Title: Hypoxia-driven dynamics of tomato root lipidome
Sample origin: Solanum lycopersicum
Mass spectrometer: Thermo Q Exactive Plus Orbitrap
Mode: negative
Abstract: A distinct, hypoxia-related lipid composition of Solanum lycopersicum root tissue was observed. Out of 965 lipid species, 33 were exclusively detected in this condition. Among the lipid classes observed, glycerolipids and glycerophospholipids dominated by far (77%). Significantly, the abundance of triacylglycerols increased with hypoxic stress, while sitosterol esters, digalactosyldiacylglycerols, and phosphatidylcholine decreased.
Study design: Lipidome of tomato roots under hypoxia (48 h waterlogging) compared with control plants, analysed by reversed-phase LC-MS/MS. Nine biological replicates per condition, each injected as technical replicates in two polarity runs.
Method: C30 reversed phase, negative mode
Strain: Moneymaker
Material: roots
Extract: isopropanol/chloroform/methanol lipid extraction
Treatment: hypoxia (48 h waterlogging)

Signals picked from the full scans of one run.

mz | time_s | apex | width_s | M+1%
164.8944 | 1589 | 7.0e4 | 14 | -
161.8929 | 1589 | 6.5e4 | 17 | -
799.6972 | 1592 | 1.7e5 | 5 | 61
146.9647 | 1592 | 1.3e5 | 14 | -
384.9353 | 1592 | 6.1e4 | 14 | -
219.8781 | 1593 | 4.6e5 | 11 | -
220.8769 | 1593 | 4.4e5 | 15 | -
216.8790 | 1593 | 4.3e5 | 11 | -
154.9725 | 1593 | 3.0e5 | 11 | -
221.8783 | 1593 | 3.0e5 | 11 | -
218.8773 | 1593 | 2.8e5 | 13 | -
174.9551 | 1593 | 2.8e5 | 295 | -
224.8798 | 1593 | 2.7e5 | 13 | -
264.9343 | 1593 | 2.6e5 | 10 | -
165.8363 | 1593 | 2.5e5 | 8 | -
261.9141 | 1593 | 2.4e5 | 15 | -
163.8392 | 1593 | 2.2e5 | 10 | -
190.8875 | 1593 | 2.1e5 | 11 | -
195.0243 | 1593 | 1.9e5 | 11 | -
293.0491 | 1593 | 1.9e5 | 10 | 10
162.8923 | 1593 | 1.7e5 | 15 | -
146.9224 | 1593 | 1.6e5 | 18 | -
170.8322 | 1593 | 1.5e5 | 12 | -
241.8562 | 1593 | 1.5e5 | 11 | -
184.8889 | 1593 | 1.5e5 | 11 | -
129.9745 | 1593 | 1.4e5 | 10 | -
188.8869 | 1593 | 1.4e5 | 12 | -
160.8916 | 1593 | 1.3e5 | 14 | -
187.8879 | 1593 | 1.3e5 | 11 | -
159.8928 | 1593 | 1.2e5 | 14 | -
251.8851 | 1593 | 1.2e5 | 10 | -
190.8585 | 1593 | 1.1e5 | 11 | -
183.8970 | 1593 | 1.1e5 | 10 | -
173.8681 | 1593 | 1.1e5 | 8 | -
168.8352 | 1593 | 1.1e5 | 11 | -
144.0266 | 1593 | 1.1e5 | 12 | -
260.9162 | 1593 | 1.1e5 | 75 | -
127.0363 | 1593 | 1.0e5 | 10 | -
186.8872 | 1593 | 1.0e5 | 11 | -
329.9015 | 1593 | 9.9e4 | 13 | -
342.8548 | 1593 | 9.9e4 | 11 | -
239.0594 | 1593 | 9.8e4 | 5 | -
243.8533 | 1593 | 9.7e4 | 12 | -
156.8937 | 1593 | 9.4e4 | 17 | -
236.0826 | 1593 | 9.4e4 | 26 | -
224.9988 | 1593 | 9.0e4 | 10 | -
192.8896 | 1593 | 8.6e4 | 11 | -
157.0108 | 1593 | 8.5e4 | 10 | -
189.8882 | 1593 | 8.4e4 | 14 | -
397.8888 | 1593 | 7.6e4 | 13 | -
196.8782 | 1593 | 7.2e4 | 15 | -
172.8292 | 1593 | 7.2e4 | 11 | -
158.8920 | 1593 | 7.1e4 | 13 | -
192.8557 | 1593 | 6.9e4 | 11 | -
143.0702 | 1593 | 6.8e4 | 564 | -
170.9432 | 1593 | 6.5e4 | 11 | -
175.8652 | 1593 | 6.3e4 | 5 | -
313.0784 | 1593 | 6.2e4 | 10 | -
104.6402 | 1597 | 6.1e4 | 4 | -
112.9447 | 1598 | 1.3e5 | 12 | -
683.6347 | 1599 | 3.4e5 | 6 | 51
112.9804 | 1600 | 2.0e5 | 18 | -
915.7294 | 1600 | 3.9e5 | 5 | 63
113.0244 | 1601 | 9.9e4 | 5 | -
134.8933 | 1602 | 5.2e5 | 17 | -
158.9898 | 1603 | 9.2e4 | 5 | -
134.8936 | 1604 | 4.7e5 | 9 | -
258.9007 | 1604 | 2.3e5 | 26 | -
112.9802 | 1604 | 2.1e5 | 18 | -
212.8490 | 1604 | 2.0e5 | 42 | -
929.7454 | 1604 | 1.9e5 | 6 | 64
209.8492 | 1604 | 1.5e5 | 12 | -
210.8483 | 1604 | 1.4e5 | 12 | -
118.9228 | 1604 | 1.3e5 | 22 | -
336.8555 | 1604 | 1.2e5 | 12 | 14
206.8501 | 1604 | 1.2e5 | 42 | -
208.8481 | 1604 | 1.2e5 | 13 | -
200.8581 | 1604 | 8.6e4 | 12 | -
145.0858 | 1604 | 8.4e4 | 213 | -
333.8559 | 1604 | 7.7e4 | 23 | -
214.8458 | 1604 | 7.6e4 | 11 | -
214.9087 | 1604 | 5.8e4 | 11 | -
243.9528 | 1605 | 7.7e4 | 23 | -
187.8879 | 1607 | 1.2e5 | 11 | -
184.8889 | 1607 | 9.7e4 | 11 | -
188.8870 | 1607 | 9.5e4 | 10 | -
234.9235 | 1607 | 8.0e4 | 10 | -
384.9354 | 1607 | 7.6e4 | 7 | -
189.8881 | 1607 | 6.2e4 | 10 | -
280.8982 | 1608 | 3.3e5 | 8 | -
219.8781 | 1608 | 3.0e5 | 10 | -
154.9725 | 1608 | 1.8e5 | 7 | -
146.9648 | 1608 | 1.3e5 | 10 | -
195.0242 | 1608 | 1.2e5 | 7 | -
146.9224 | 1608 | 1.1e5 | 12 | -
170.8323 | 1608 | 1.0e5 | 8 | -
165.8363 | 1608 | 8.3e4 | 8 | -
163.8392 | 1608 | 8.2e4 | 7 | -
293.0491 | 1608 | 7.7e4 | 7 | -
186.8871 | 1608 | 7.2e4 | 9 | -
264.9344 | 1608 | 7.1e4 | 7 | -
144.0266 | 1608 | 5.9e4 | 8 | -
168.8352 | 1608 | 5.9e4 | 9 | -
955.7600 | 1613 | 8.0e4 | 5 | -
929.7451 | 1615 | 1.9e5 | 6 | 58
112.9449 | 1616 | 1.6e5 | 6 | -
113.0245 | 1616 | 1.0e5 | 4 | -
146.9223 | 1616 | 9.1e4 | 5 | -
122.0233 | 1616 | 7.6e4 | 874 | -
134.8934 | 1617 | 4.5e5 | 6 | -
317.0057 | 1617 | 8.2e4 | 19 | -
335.8559 | 1617 | 6.8e4 | 7 | -
334.8546 | 1618 | 8.2e4 | 21 | -
330.8569 | 1618 | 7.9e4 | 21 | -
112.9805 | 1619 | 2.4e5 | 19 | -
113.0232 | 1619 | 1.8e5 | 7 | -
158.9899 | 1619 | 1.1e5 | 376 | -
112.9803 | 1620 | 2.0e5 | 14 | -
146.9224 | 1622 | 1.0e5 | 13 | -
222.8777 | 1623 | 4.7e5 | 13 | -
154.9725 | 1623 | 3.1e5 | 6 | -
216.8790 | 1623 | 2.9e5 | 7 | -
221.8783 | 1623 | 2.0e5 | 7 | -
195.0243 | 1623 | 1.8e5 | 7 | -
170.8322 | 1623 | 1.4e5 | 6 | -
264.9343 | 1623 | 1.3e5 | 6 | -
168.8352 | 1623 | 9.8e4 | 6 | -
163.8392 | 1623 | 8.7e4 | 6 | -
165.8363 | 1623 | 8.5e4 | 6 | -
129.9744 | 1623 | 8.1e4 | 9 | -
243.8534 | 1623 | 8.0e4 | 21 | -
172.8294 | 1623 | 5.8e4 | 7 | -
220.8769 | 1624 | 3.4e5 | 7 | -
929.7452 | 1624 | 2.7e5 | 6 | 60
224.8798 | 1624 | 2.1e5 | 8 | -
218.8773 | 1624 | 1.9e5 | 7 | -
190.8875 | 1624 | 1.6e5 | 22 | -
144.0266 | 1624 | 9.3e4 | 6 | -
196.8782 | 1624 | 8.3e4 | 6 | -
293.0490 | 1624 | 7.2e4 | 6 | -
189.8881 | 1624 | 5.9e4 | 14 | -
113.0226 | 1628 | 1.7e5 | 7 | -
112.9808 | 1632 | 1.7e5 | 13 | -
317.0057 | 1632 | 7.4e4 | 7 | -
211.8501 | 1632 | 6.9e4 | 41 | -
333.8558 | 1632 | 6.7e4 | 13 | -
330.8568 | 1632 | 6.5e4 | 8 | -
134.8934 | 1633 | 4.3e5 | 11 | -
112.9802 | 1633 | 2.1e5 | 24 | -
955.7605 | 1635 | 5.3e5 | 6 | 67
944.7642 | 1636 | 9.5e4 | 5 | -
293.0491 | 1636 | 7.3e4 | 11 | -
250.9645 | 1636 | 6.4e4 | 7 | -
384.9353 | 1637 | 1.5e5 | 8 | -
113.0233 | 1637 | 1.5e5 | 5 | -
241.8562 | 1637 | 1.2e5 | 21 | -
146.9223 | 1637 | 8.2e4 | 8 | -
165.8363 | 1637 | 6.5e4 | 13 | -
146.9647 | 1638 | 1.3e5 | 21 | -
294.9502 | 1639 | 4.4e5 | 14 | -
280.8982 | 1639 | 3.5e5 | 13 | -
288.8648 | 1639 | 1.7e5 | 30 | -
234.9235 | 1639 | 1.0e5 | 22 | -
286.8652 | 1639 | 9.5e4 | 27 | -
285.0316 | 1639 | 6.7e4 | 13 | -
711.6663 | 1639 | 4.4e5 | 5 | 57
112.9454 | 1639 | 1.4e5 | 6 | -
292.8678 | 1639 | 1.0e5 | 28 | -
113.0239 | 1641 | 1.6e5 | 11 | -
146.9224 | 1641 | 8.7e4 | 4 | -
146.9224 | 1643 | 7.4e4 | 2 | -
943.7606 | 1645 | 5.1e5 | 4 | 66
113.0230 | 1646 | 1.7e5 | 11 | -
957.7763 | 1648 | 5.4e5 | 5 | 65
112.9459 | 1648 | 1.3e5 | 6 | -
146.9223 | 1648 | 7.6e4 | 7 | -
112.9801 | 1649 | 2.1e5 | 12 | -
100.9321 | 1650 | 4.6e5 | 8 | -
146.9224 | 1654 | 6.9e4 | 5 | -
103.0386 | 1655 | 1.5e5 | 70 | -
113.0231 | 1657 | 1.7e5 | 8 | -
112.9802 | 1658 | 2.1e5 | 20 | -
258.9007 | 1658 | 1.4e5 | 23 | -
112.9444 | 1659 | 1.6e5 | 20 | -
200.8581 | 1659 | 6.3e4 | 22 | -
100.9321 | 1660 | 5.4e5 | 6 | -
280.8982 | 1661 | 3.6e5 | 10 | 12
384.9353 | 1661 | 2.7e5 | 10 | -
348.8857 | 1661 | 7.5e4 | 9 | -
983.7917 | 1662 | 1.8e5 | 9 | 74
293.0492 | 1662 | 7.5e4 | 8 | -
264.9343 | 1663 | 7.5e4 | 8 | -
163.8392 | 1663 | 7.2e4 | 12 | -
165.8363 | 1663 | 6.8e4 | 17 | -
144.0266 | 1664 | 9.0e4 | 8 | -
146.9222 | 1665 | 6.7e4 | 13 | -
131.0337 | 1671 | 1.2e5 | 276 | -
739.6975 | 1672 | 3.8e5 | 7 | 54
983.7915 | 1672 | 1.4e5 | 5 | 64
146.9223 | 1672 | 6.8e4 | 11 | -
112.9455 | 1678 | 1.6e5 | 5 | -
997.8072 | 1679 | 1.5e5 | 5 | 53
134.8934 | 1680 | 4.2e5 | 23 | -
971.7917 | 1682 | 6.8e4 | 5 | -
112.9803 | 1683 | 2.2e5 | 33 | -
113.0232 | 1683 | 1.8e5 | 31 | -
112.9441 | 1683 | 1.3e5 | 8 | -
134.8934 | 1685 | 4.1e5 | 17 | -
985.8075 | 1685 | 1.3e5 | 5 | 67
753.7130 | 1688 | 4.2e5 | 7 | 57
100.9321 | 1689 | 5.3e5 | 5 | -
138.0184 | 1691 | 1.6e5 | 134 | -
293.0491 | 1693 | 1.3e5 | 11 | -
129.9744 | 1693 | 9.9e4 | 10 | -
188.8870 | 1693 | 9.6e4 | 29 | -
192.8895 | 1693 | 6.5e4 | 53 | -
186.8871 | 1693 | 6.4e4 | 66 | -
226.9627 | 1693 | 6.3e4 | 92 | -
189.8882 | 1693 | 6.0e4 | 52 | -
180.9721 | 1695 | 4.6e5 | 59 | -
280.8982 | 1695 | 4.4e5 | 54 | -
154.9725 | 1695 | 2.8e5 | 88 | -
224.8798 | 1695 | 1.9e5 | 58 | -
164.8944 | 1695 | 6.0e4 | 18 | -
249.9636 | 1696 | 3.4e5 | 104 | -
234.9235 | 1696 | 2.0e5 | 74 | -
272.0194 | 1696 | 1.5e5 | 243 | -
187.8880 | 1696 | 1.1e5 | 12 | -
156.8937 | 1696 | 8.3e4 | 39 | -
103.0386 | 1700 | 1.6e5 | 126 | -
397.8887 | 1700 | 8.7e4 | 136 | -
999.8226 | 1700 | 8.5e4 | 6 | -
767.7286 | 1702 | 1.8e5 | 6 | 54
162.0186 | 1703 | 8.2e4 | 575 | -
112.9802 | 1708 | 2.5e5 | 48 | -
236.9207 | 1708 | 6.8e4 | 70 | -
137.0232 | 1709 | 9.5e4 | 419 | -
250.9645 | 1709 | 6.9e4 | 85 | -
213.9100 | 1711 | 2.5e5 | 128 | 13
210.9158 | 1711 | 1.4e5 | 115 | -
196.8782 | 1711 | 9.1e4 | 20 | -
194.8774 | 1711 | 6.5e4 | 18 | -
228.9053 | 1712 | 3.9e5 | 152 | -
319.8726 | 1712 | 2.9e5 | 117 | -
317.0057 | 1712 | 2.3e5 | 39 | 13
336.8555 | 1712 | 1.6e5 | 13 | 15
333.8559 | 1712 | 1.3e5 | 18 | -
334.8547 | 1712 | 1.2e5 | 26 | -
348.8856 | 1712 | 1.1e5 | 99 | -
321.8696 | 1712 | 8.8e4 | 117 | -
214.9086 | 1712 | 7.5e4 | 115 | -
455.8475 | 1712 | 7.3e4 | 85 | -
781.7443 | 1716 | 1.7e5 | 6 | 57
112.9454 | 1716 | 1.5e5 | 35 | -
195.0242 | 1720 | 2.0e5 | 88 | -
170.8322 | 1720 | 2.0e5 | 70 | -
165.8363 | 1720 | 1.8e5 | 19 | -
144.0266 | 1720 | 1.5e5 | 20 | -
285.0315 | 1720 | 1.2e5 | 127 | -
264.9343 | 1720 | 1.2e5 | 9 | -
192.8559 | 1720 | 7.9e4 | 105 | -
112.9807 | 1724 | 1.9e5 | 43 | -
248.8492 | 1725 | 1.1e5 | 108 | -
112.9449 | 1726 | 1.5e5 | 17 | -
268.8756 | 1726 | 7.6e4 | 114 | -
241.8562 | 1728 | 2.8e5 | 77 | -
190.8585 | 1728 | 1.5e5 | 72 | -
243.9528 | 1728 | 1.4e5 | 18 | -
168.8352 | 1728 | 1.4e5 | 37 | -
146.9647 | 1729 | 3.0e5 | 10 | -
163.8392 | 1729 | 2.1e5 | 8 | -
243.8533 | 1729 | 1.7e5 | 73 | -
170.9432 | 1729 | 1.4e5 | 18 | -
172.8290 | 1729 | 9.5e4 | 41 | -
188.8870 | 1729 | 7.9e4 | 31 | -
246.8523 | 1732 | 8.7e4 | 124 | -
100.9321 | 1736 | 5.2e5 | 32 | -
138.0184 | 1736 | 1.7e5 | 14 | -
113.0243 | 1738 | 1.2e5 | 16 | -
112.9801 | 1740 | 2.2e5 | 37 | -
112.9808 | 1740 | 1.7e5 | 22 | -
809.7752 | 1740 | 1.2e5 | 5 | 73
520.9097 | 1741 | 7.5e4 | 81 | -
113.0231 | 1752 | 1.8e5 | 37 | -
112.9440 | 1752 | 1.3e5 | 21 | -
837.8068 | 1761 | 2.6e5 | 4 | 69
112.9803 | 1766 | 2.1e5 | 22 | -
112.9449 | 1768 | 1.5e5 | 35 | -
113.0228 | 1771 | 1.5e5 | 9 | -
330.8569 | 1771 | 9.9e4 | 96 | -
190.8585 | 1776 | 8.8e4 | 52 | -
335.8559 | 1776 | 7.8e4 | 97 | -
112.9805 | 1777 | 1.8e5 | 29 | -
100.9321 | 1779 | 5.0e5 | 63 | -
112.9802 | 1779 | 1.9e5 | 31 | -
136.8903 | 1781 | 2.0e5 | 141 | -
113.0244 | 1781 | 1.0e5 | 13 | -
134.8936 | 1783 | 5.7e5 | 11 | -
121.0281 | 1784 | 1.8e5 | 757 | -
113.0230 | 1789 | 1.7e5 | 15 | -
150.8884 | 1789 | 7.5e4 | 83 | -
879.8537 | 1790 | 1.3e5 | 6 | -
127.0387 | 1790 | 7.1e4 | 706 | -
135.8935 | 1792 | 7.8e4 | 118 | -
116.9194 | 1793 | 2.4e5 | 46 | -
182.8558 | 1793 | 8.0e4 | 131 | -
196.8538 | 1793 | 7.1e4 | 107 | -
145.0858 | 1796 | 7.5e4 | 573 | -
103.0386 | 1800 | 1.6e5 | 20 | -
134.8934 | 1803 | 5.5e5 | 14 | -
112.9447 | 1804 | 1.5e5 | 16 | -
119.1064 | 1804 | 9.3e4 | 348 | -
216.8479 | 1806 | 1.6e5 | 123 | -
213.8465 | 1807 | 1.4e5 | 142 | -
179.8594 | 1807 | 8.7e4 | 149 | -
113.0228 | 1811 | 1.7e5 | 11 | -
180.8586 | 1817 | 2.1e5 | 170 | -
119.9456 | 1817 | 6.2e4 | 131 | -
208.8481 | 1818 | 5.6e5 | 168 | -
134.8934 | 1818 | 5.2e5 | 28 | -
214.8509 | 1818 | 4.6e5 | 172 | -
211.8501 | 1818 | 3.6e5 | 169 | -
214.8458 | 1818 | 3.5e5 | 184 | -
177.8591 | 1818 | 1.6e5 | 124 | -
178.8581 | 1818 | 1.6e5 | 140 | -
176.8581 | 1818 | 1.1e5 | 126 | -
182.8606 | 1818 | 1.1e5 | 132 | -
165.0183 | 1818 | 7.0e4 | 197 | -
194.8531 | 1818 | 5.9e4 | 89 | -
112.9801 | 1820 | 2.1e5 | 35 | -
113.0232 | 1821 | 1.8e5 | 46 | -
174.8600 | 1823 | 1.5e5 | 144 | -
175.9803 | 1824 | 7.8e4 | 199 | -
239.7600 | 1826 | 6.3e4 | 82 | -
112.9453 | 1827 | 1.5e5 | 13 | -
113.0245 | 1827 | 8.5e4 | 16 | -
112.9804 | 1828 | 2.0e5 | 22 | -
201.8013 | 1829 | 2.0e5 | 93 | -
181.8366 | 1829 | 1.5e5 | 94 | -
112.9808 | 1830 | 2.4e5 | 9 | -
116.9194 | 1830 | 2.2e5 | 5 | -
211.8455 | 1830 | 1.1e5 | 130 | -
299.9190 | 1831 | 1.6e5 | 212 | 13
241.7576 | 1831 | 9.8e4 | 93 | -
103.0386 | 1834 | 1.8e5 | 63 | -
179.8395 | 1834 | 1.3e5 | 93 | -
160.8408 | 1834 | 6.1e4 | 80 | -
162.8380 | 1836 | 5.8e4 | 78 | -
139.0058 | 1841 | 7.6e4 | 547 | -
112.9444 | 1844 | 1.5e5 | 13 | -
112.9803 | 1845 | 2.1e5 | 19 | -
243.7550 | 1845 | 7.0e4 | 83 | -
228.9822 | 1846 | 5.9e4 | 337 | -
117.9349 | 1850 | 2.6e5 | 48 | -
321.8140 | 1850 | 1.3e5 | 144 | -
143.0337 | 1850 | 6.9e4 | 727 | -
193.8148 | 1851 | 1.2e5 | 66 | -
323.0472 | 1855 | 6.3e4 | 126 | -
100.9321 | 1857 | 4.5e5 | 31 | -
194.0815 | 1857 | 1.8e5 | 765 | -
319.8170 | 1857 | 1.4e5 | 143 | -
113.0241 | 1858 | 1.8e5 | 16 | -
112.9802 | 1860 | 2.2e5 | 28 | -
112.9450 | 1861 | 1.6e5 | 21 | -
275.8241 | 1862 | 2.7e5 | 135 | -
277.8211 | 1865 | 9.0e4 | 119 | -
273.8272 | 1872 | 3.1e5 | 134 | -
116.9194 | 1874 | 2.7e5 | 42 | -
138.0184 | 1874 | 1.9e5 | 129 | -
100.9321 | 1875 | 5.7e5 | 20 | -
288.8648 | 1876 | 4.9e5 | 582 | -
284.8670 | 1876 | 4.0e5 | 589 | -
292.8677 | 1876 | 2.7e5 | 595 | -
227.9814 | 1876 | 2.6e5 | 633 | -
112.9808 | 1876 | 1.9e5 | 17 | -
232.9862 | 1876 | 1.5e5 | 212 | -
287.8660 | 1878 | 4.5e5 | 601 | -
289.8662 | 1879 | 2.5e5 | 608 | -
286.8653 | 1880 | 2.8e5 | 425 | -
255.8760 | 1880 | 6.4e4 | 249 | -
113.0237 | 1887 | 2.0e5 | 12 | -
252.8769 | 1887 | 6.7e4 | 239 | -
112.9802 | 1888 | 2.2e5 | 23 | -
112.9798 | 1892 | 2.1e5 | 8 | -
162.0186 | 1892 | 1.1e5 | 566 | -
100.9245 | 1892 | 1.1e5 | 236 | -
112.9803 | 1893 | 2.2e5 | 17 | -
100.9321 | 1896 | 5.5e5 | 8 | -
113.0225 | 1896 | 1.5e5 | 6 | -
112.9805 | 1898 | 2.2e5 | 16 | -
258.8756 | 1898 | 9.5e4 | 371 | -
256.8748 | 1898 | 6.5e4 | 344 | -
112.9452 | 1899 | 1.5e5 | 17 | -
112.9974 | 1909 | 6.3e4 | 7 | -
100.9321 | 1910 | 5.3e5 | 12 | -
113.0231 | 1910 | 1.9e5 | 15 | -
112.9808 | 1912 | 1.9e5 | 11 | -
117.9349 | 1915 | 2.9e5 | 106 | -
112.9801 | 1915 | 2.4e5 | 21 | -
103.0386 | 1915 | 1.8e5 | 66 | -
